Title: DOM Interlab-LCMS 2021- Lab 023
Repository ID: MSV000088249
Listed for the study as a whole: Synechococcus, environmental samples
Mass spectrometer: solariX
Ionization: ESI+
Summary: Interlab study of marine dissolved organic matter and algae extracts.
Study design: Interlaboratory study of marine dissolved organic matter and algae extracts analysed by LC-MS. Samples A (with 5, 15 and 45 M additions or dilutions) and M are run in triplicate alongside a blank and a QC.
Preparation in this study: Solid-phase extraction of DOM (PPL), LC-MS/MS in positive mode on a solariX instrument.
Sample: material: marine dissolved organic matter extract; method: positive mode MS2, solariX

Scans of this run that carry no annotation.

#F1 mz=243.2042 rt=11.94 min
VS >50% at m/z 229.1448.
S 15-50% at m/z 165.1284 211.1342 175.1128 193.1235.
M 4-15% at m/z 230.1482 157.1022 239.1657 183.1390 166.1318.

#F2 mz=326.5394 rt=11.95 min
VS >50% at m/z 165.1284 247.1344 279.1607 243.1606 193.1235.
S 15-50% at m/z 163.1902 175.1128 211.1342 230.1482 281.1765 293.1400 265.1449 265.1427 158.1185 197.0821.
M 4-15% at m/z 293.1767 309.1716 176.9697 261.1501 275.1659 219.1393 237.1501.

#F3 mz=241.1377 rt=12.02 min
VS >50% at m/z 181.1234 163.1127 191.1078.
S 15-50% at m/z 209.1185 173.0972 153.1283 227.1292 183.1391.
M 4-15% at m/z 164.1161 192.1112 177.0557 182.1268 151.1127 193.1235 165.1284 207.1393 225.1499 149.0970 211.1341 179.1441 239.1656 155.0865.

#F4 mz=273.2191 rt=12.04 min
VS >50% at m/z 227.1292 191.1078 209.1185 181.1234.
S 15-50% at m/z 163.1127 173.0972 192.1112.
M 4-15% at m/z 228.1325 239.1656 210.1218 153.1283 241.1449 207.1392 164.1161 182.1267.

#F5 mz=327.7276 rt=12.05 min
VS >50% at m/z 174.9932 191.1078 227.1292.
S 15-50% at m/z 181.1234 176.9903.
M 4-15% at m/z 251.0016 209.1185 277.1815 163.1127 252.9987 173.0971 281.1765.

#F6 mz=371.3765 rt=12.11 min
VS >50% at m/z 268.2651.
S 15-50% at m/z 269.2685 287.1871.

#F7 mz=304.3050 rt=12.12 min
VS >50% at m/z 209.1549 268.2651 255.1606 223.1342.
S 15-50% at m/z 237.1499 177.1285 179.1441 269.2685.
M 4-15% at m/z 210.1582 256.1639 268.2618 268.2685 189.1649 205.1235 159.1178 257.1763 224.1376 287.1870 238.1533 161.1334 178.1318 304.3016.

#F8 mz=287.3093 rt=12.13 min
VS >50% at m/z 209.1549 177.1285 239.1656.
S 15-50% at m/z 223.1342 159.1178 211.1705 189.1649 179.1442.
M 4-15% at m/z 205.1235 240.1690 178.1318 161.1335 249.1864 237.1500 210.1582 221.1549 255.1606 224.1375 189.1133 157.0868 175.1492 241.1450.

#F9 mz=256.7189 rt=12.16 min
VS >50% at m/z 207.1392.
S 15-50% at m/z 179.1441 161.1335 189.1285 191.1806 237.1863.
M 4-15% at m/z 208.1426 219.1757 225.1499 239.1656 243.1606 197.1548 177.1648 177.1285 201.1650 180.1475 162.1368 175.1492 171.1178 163.1491.

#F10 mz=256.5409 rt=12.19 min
VS >50% at m/z 207.1392 179.1441.
S 15-50% at m/z 161.1335 239.1657 189.1286.
M 4-15% at m/z 208.1426 191.1806 217.1448 237.1863 219.1757 197.1548 225.1499 203.1291 180.1475 243.1606 171.1179 177.1284 201.1650 177.1649 162.1368 211.1705 175.1492.

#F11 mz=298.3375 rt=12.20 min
VS >50% at m/z 207.1392 257.1763.
S 15-50% at m/z 149.1745 219.1757 265.1813.
M 4-15% at m/z 237.1864 179.1441 285.2078 201.1649 176.9697 247.1345.

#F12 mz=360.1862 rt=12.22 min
VS >50% at m/z 279.1607.
S 15-50% at m/z 280.1642 293.1765.
M 4-15% at m/z 311.1871 261.1500 189.1286 329.1766 291.1971 176.9697 283.1709 323.1872 207.1393 327.1610 325.2026 251.1659.

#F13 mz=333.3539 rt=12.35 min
VS >50% at m/z 165.0556.
M 4-15% at m/z 166.0590.

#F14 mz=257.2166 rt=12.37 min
VS >50% at m/z 243.1606 161.1335 179.1441.
S 15-50% at m/z 225.1499 207.1392 189.1286.
M 4-15% at m/z 244.1639 171.1179 226.1815 162.1368 197.1548 180.1475 177.1284 223.1342 205.1235 226.1533 195.1391.

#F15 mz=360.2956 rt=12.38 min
VS >50% at m/z 243.1606 293.1765.
S 15-50% at m/z 261.1501 179.1441 225.1499 161.1335 325.2029 189.1286 207.1392 294.1798 334.1863.
M 4-15% at m/z 311.1872 291.1972 237.2227 244.1639 226.1816 309.2078 255.2333 329.1976 279.1607 262.1535 162.1369.

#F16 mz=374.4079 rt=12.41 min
VS >50% at m/z 293.1765 307.1922 309.1691.
S 15-50% at m/z 275.1658 294.1799 325.2028 339.2185 308.1954.
M 4-15% at m/z 305.2128 327.1821 359.1874 357.2079 323.1874 279.1971 325.1661 293.2493 325.2758 176.9696.

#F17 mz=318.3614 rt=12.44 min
VS >50% at m/z 223.1706.
S 15-50% at m/z 191.1442 287.1871 269.1764 224.1740.
M 4-15% at m/z 309.1692 251.1657 173.1335 193.1599 237.1500 219.1393 301.2028 192.1476 175.1492 225.1863 270.1797 183.1391.

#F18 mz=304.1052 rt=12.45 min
VS >50% at m/z 241.1449.
S 15-50% at m/z 255.1606 223.1342 269.1764.
M 4-15% at m/z 242.1482 191.1442 253.1814 224.1740 205.1235 192.1476 256.1640 224.1376 251.1658 237.1498 301.2029 174.1369.

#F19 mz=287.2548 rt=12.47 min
VS >50% at m/z 241.1449 285.2053 223.1342 255.1607.
S 15-50% at m/z 205.1235 221.1549 195.1391 242.1483 167.1441 253.1813 177.1285.
M 4-15% at m/z 224.1740 256.1640 237.1500 159.1178 224.1376 187.1128 239.1655 191.1443 193.1598 206.1268 175.1492.

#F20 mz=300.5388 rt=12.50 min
VS >50% at m/z 173.1335 298.3486 223.1706 191.1442 253.1814 237.1499.
S 15-50% at m/z 175.1492 193.1599 219.1393 225.1863 192.1476.
M 4-15% at m/z 224.1740 174.1369 203.1806 153.0919 269.1764 254.1848 238.1533 249.1500 263.2021 251.1656 235.1708.

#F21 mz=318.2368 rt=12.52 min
VS >50% at m/z 223.1706 263.2233 285.2054 269.1764.
S 15-50% at m/z 271.1920 185.0820 237.1499 193.1599 191.1442 203.1806 173.1335 224.1740 251.1657.
M 4-15% at m/z 264.2267 175.1492 215.1655 270.1798 159.1148 267.1970 238.1534 301.2027 219.1393.

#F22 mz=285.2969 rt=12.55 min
VS >50% at m/z 221.1549 253.1813.
S 15-50% at m/z 239.1656 225.1863 257.1763 235.1707 175.1492 191.1806 233.1550 271.1920 185.0820 189.1650 193.1598.
M 4-15% at m/z 205.1234 223.1343 223.1705 176.9696 191.1442 159.1178 177.1284 195.1393.

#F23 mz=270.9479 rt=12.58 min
VS >50% at m/z 221.1549.
S 15-50% at m/z 214.1134 175.1492 239.1656 203.1443 193.1599 222.1583.
M 4-15% at m/z 240.1972 253.1814 158.0504 257.1763 185.1336 237.1500 212.2022 167.1440 219.1393.

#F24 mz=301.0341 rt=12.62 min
VS >50% at m/z 255.1606 237.1499.
S 15-50% at m/z 253.1814.
M 4-15% at m/z 256.1640 219.1393 235.1707 238.1533 167.1441 201.1286 299.3519 269.1764 225.1862 267.1971 173.1335.

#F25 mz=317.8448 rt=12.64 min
VS >50% at m/z 255.1606.
S 15-50% at m/z 269.1764 237.1499 256.1640.
M 4-15% at m/z 219.1393 238.1533 270.1797 203.1807.

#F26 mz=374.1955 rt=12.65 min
VS >50% at m/z 255.1606.
S 15-50% at m/z 269.1763 307.1922 256.1641.
M 4-15% at m/z 343.2135 325.2029 237.1500 359.1870 339.2183 176.9697 238.1534 255.1242 293.1763 307.2285 357.2294.

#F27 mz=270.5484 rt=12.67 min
VS >50% at m/z 195.1391.
S 15-50% at m/z 196.1425.
M 4-15% at m/z 193.1599 237.1499 221.1549 175.1492 255.1607 167.1441 191.1442.

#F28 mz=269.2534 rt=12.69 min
VS >50% at m/z 195.1392.
S 15-50% at m/z 193.1599 196.1425.
M 4-15% at m/z 199.1341 221.1550 237.1500 175.1492 217.1448 191.1442 253.1813 167.1441 239.1656 149.1334 219.1393.

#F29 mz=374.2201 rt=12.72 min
VS >50% at m/z 307.1922 275.1658.
S 15-50% at m/z 339.2186 308.1956 195.1392.
M 4-15% at m/z 325.2028 276.1692 255.1242 340.2220 343.2135 293.1764 305.2129.

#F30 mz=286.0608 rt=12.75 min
VS >50% at m/z 254.2130 257.1763.
S 15-50% at m/z 221.1549 239.1656 255.2163 236.2023.
M 4-15% at m/z 235.1707 175.1492 208.2072 193.1599 203.1443 253.1813 207.1756 191.1806 275.1659 189.1649 201.1650.
